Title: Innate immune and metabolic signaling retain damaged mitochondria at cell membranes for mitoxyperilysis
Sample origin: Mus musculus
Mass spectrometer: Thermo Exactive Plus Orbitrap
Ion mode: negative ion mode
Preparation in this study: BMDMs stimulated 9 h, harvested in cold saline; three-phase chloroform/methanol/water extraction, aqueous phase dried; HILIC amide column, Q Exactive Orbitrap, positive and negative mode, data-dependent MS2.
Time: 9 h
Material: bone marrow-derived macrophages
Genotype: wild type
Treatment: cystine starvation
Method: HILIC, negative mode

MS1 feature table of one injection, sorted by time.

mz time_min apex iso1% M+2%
147.947 16.40 2.1e5 - -
92.928 16.40 2.0e5 - -
430.969 16.40 1.0e5 - -
101.024 16.40 5.7e4 - -
337.099 16.44 1.1e6 - -
381.126 16.44 1.1e6 - -
419.102 16.44 9.8e5 - -
281.112 16.44 6.9e5 - -
205.065 16.44 6.1e5 - -
363.115 16.44 5.9e5 - -
463.128 16.44 5.0e5 - -
453.087 16.44 4.3e5 - -
371.084 16.44 4.0e5 - -
545.131 16.44 3.8e5 - -
527.120 16.44 3.7e5 - -
691.129 16.44 3.5e5 - -
61.988 16.44 3.5e5 - -
445.118 16.44 3.3e5 - -
702.028 16.44 3.2e5 - -
627.136 16.44 2.4e5 - -
127.997 16.44 2.3e5 - -
422.152 16.44 1.8e5 - -
67.622 16.44 8.5e4 - -
214.016 16.44 7.4e4 - -
326.133 16.48 7.5e5 - -
340.149 16.48 5.4e5 - -
609.124 16.48 3.6e5 - -
308.031 16.48 3.4e5 - -
143.108 16.48 9.9e4 - -
584.947 16.48 9.5e4 - -
855.005 16.52 9.7e5 32 32
285.107 16.52 9.5e5 - -
692.000 16.52 8.3e5 - -
211.082 16.52 7.3e5 - -
554.040 16.52 7.3e5 - -
774.997 16.52 6.7e5 14 -
367.110 16.52 4.3e5 - -
483.045 16.52 3.0e5 - -
867.527 16.52 2.9e5 107 -
693.997 16.52 2.7e5 - -
398.982 16.52 2.4e5 - -
233.979 16.52 2.0e5 - -
502.943 16.52 9.0e4 - -
64.808 16.52 5.5e4 - -
330.107 16.56 7.9e5 - -
293.114 16.56 6.4e5 - -
82.003 16.56 4.6e5 - -
482.980 16.56 2.9e5 - -
97.027 16.56 2.4e5 - -
121.029 16.56 2.3e5 - -
724.996 16.56 1.8e5 - -
647.052 16.56 8.9e4 - -
527.990 16.60 6.5e5 - -
867.026 16.60 5.7e5 55 -
797.546 16.60 5.4e5 - -
642.992 16.60 4.0e5 - -
281.982 16.60 3.8e5 - -
865.033 16.60 3.1e5 - -
562.989 16.60 2.5e5 - -
125.900 16.60 1.8e5 - -
338.937 16.60 1.0e5 - -
283.264 16.60 9.5e4 - -
140.983 16.60 9.3e4 - -
386.826 16.60 8.2e4 - -
456.298 16.60 7.6e4 - -
304.883 16.60 7.0e4 - -
69.003 16.60 4.9e4 - -
529.987 16.63 3.6e5 - -
476.989 16.63 2.9e5 - -
374.014 16.63 2.4e5 - -
897.504 16.63 2.4e5 - -
577.551 16.63 1.8e5 - -
140.971 16.63 1.7e5 - -
65.084 16.63 1.7e5 - -
374.006 16.63 1.0e5 - -
141.041 16.63 1.0e5 - -
141.051 16.63 9.4e4 - -
858.004 16.63 9.1e4 - -
555.043 16.63 8.2e4 - -
91.633 16.67 8.0e5 - -
783.029 16.67 4.6e5 35 -
611.992 16.67 3.4e5 - -
882.057 16.67 2.5e5 - -
87.045 16.67 2.1e5 - -
210.928 16.67 2.0e5 - -
505.768 16.67 8.0e4 - -
63.169 16.67 7.3e4 - -
140.009 16.67 6.6e4 - -
879.550 16.71 9.3e5 - -
141.034 16.71 4.1e5 - -
124.002 16.71 2.8e5 - -
279.099 16.71 2.5e5 - -
292.010 16.71 1.8e5 - -
115.076 16.71 6.2e4 - -
846.044 16.75 8.1e5 - -
145.965 16.75 4.7e5 - -
63.962 16.75 3.1e5 - -
800.053 16.75 2.8e5 - -
97.027 16.75 2.2e5 - -
192.011 16.75 2.1e5 - -
85.595 16.75 9.5e4 - -
456.009 16.75 8.2e4 - -
785.020 16.79 3.0e5 - -
110.008 16.79 1.7e5 - -
253.086 16.83 6.4e5 - -
620.025 16.83 2.4e5 - -
210.039 16.83 1.8e5 - -
554.108 16.87 1.1e6 - -
472.105 16.87 8.4e5 - -
636.112 16.87 6.7e5 - -
169.012 16.87 6.1e5 - -
838.549 16.87 6.0e5 - -
220.083 16.87 5.8e5 - -
374.045 16.87 5.8e5 - -
620.055 16.87 5.1e5 - -
456.048 16.87 4.6e5 - -
538.050 16.87 4.4e5 - -
119.035 16.87 4.0e5 - -
330.080 16.87 3.7e5 - -
702.059 16.87 3.4e5 - -
415.021 16.87 3.0e5 - -
333.018 16.87 2.6e5 - -
87.008 16.87 2.4e5 - -
101.024 16.87 2.1e5 - -
182.044 16.87 2.0e5 - -
277.086 16.87 7.8e4 - -
290.088 16.87 7.7e4 - -
244.083 16.87 6.7e4 - -
367.110 16.91 1.1e6 - -
173.093 16.91 4.6e5 - -
141.035 16.91 4.2e5 - -
82.003 16.91 3.7e5 - -
718.116 16.91 3.7e5 - -
143.991 16.91 3.1e5 - -
497.024 16.91 2.5e5 - -
251.015 16.91 2.2e5 - -
661.032 16.91 2.1e5 - -
140.984 16.91 1.3e5 - -
554.008 16.91 1.3e5 - -
826.071 16.94 9.6e5 - -
140.999 16.94 4.2e5 - -
140.973 16.94 2.8e5 - -
233.155 16.94 2.1e5 - -
143.108 16.94 1.9e5 - -
141.037 16.94 1.7e5 - -
342.200 16.94 9.0e4 - -
130.051 16.98 4.0e5 - -
174.041 16.98 2.8e5 - -
241.092 17.02 1.0e6 - -
271.091 17.02 8.2e5 - -
89.044 17.02 6.3e5 - -
320.173 17.02 6.1e5 - -
569.104 17.02 5.2e5 - -
651.108 17.02 4.9e5 - -
487.101 17.02 4.7e5 - -
405.098 17.02 2.6e5 - -
363.115 17.02 2.5e5 - -
265.075 17.02 2.4e5 - -
145.999 17.02 2.0e5 - -
270.024 17.02 1.6e5 - -
859.142 17.02 1.4e5 - -
194.055 17.06 1.1e6 - -
598.037 17.06 9.9e5 - -
516.032 17.06 9.7e5 - -
434.030 17.06 8.2e5 - -
762.046 17.06 7.3e5 - -
680.042 17.06 7.1e5 - -
189.088 17.06 6.3e5 - -
213.062 17.06 6.1e5 - -
352.027 17.06 5.7e5 - -
190.018 17.06 5.6e5 - -
349.149 17.06 4.3e5 - -
690.070 17.06 3.7e5 - -
526.061 17.06 3.3e5 - -
281.112 17.06 2.9e5 - -
608.065 17.06 2.8e5 - -
772.074 17.06 2.8e5 - -
131.059 17.06 1.9e5 - -
97.027 17.06 1.8e5 - -
215.010 17.06 6.9e4 - -
292.166 17.10 9.5e5 - -
374.170 17.10 6.8e5 - -
309.109 17.10 4.1e5 - -
82.003 17.10 3.9e5 - -
193.065 17.10 3.8e5 - -
236.971 17.10 2.1e5 - -
267.096 17.10 1.7e5 - -
233.979 17.10 7.1e4 - -
127.997 17.13 2.7e5 - -
140.009 17.13 1.7e5 - -
756.044 17.17 3.0e5 - -
365.135 17.17 2.6e5 - -
477.987 17.21 5.1e5 - -
797.546 17.21 4.5e5 - -
231.978 17.21 3.7e5 - -
391.571 17.21 3.3e5 - -
61.988 17.21 3.0e5 - -
565.104 17.21 2.9e5 - -
800.052 17.21 2.9e5 - -
198.075 17.21 2.3e5 - -
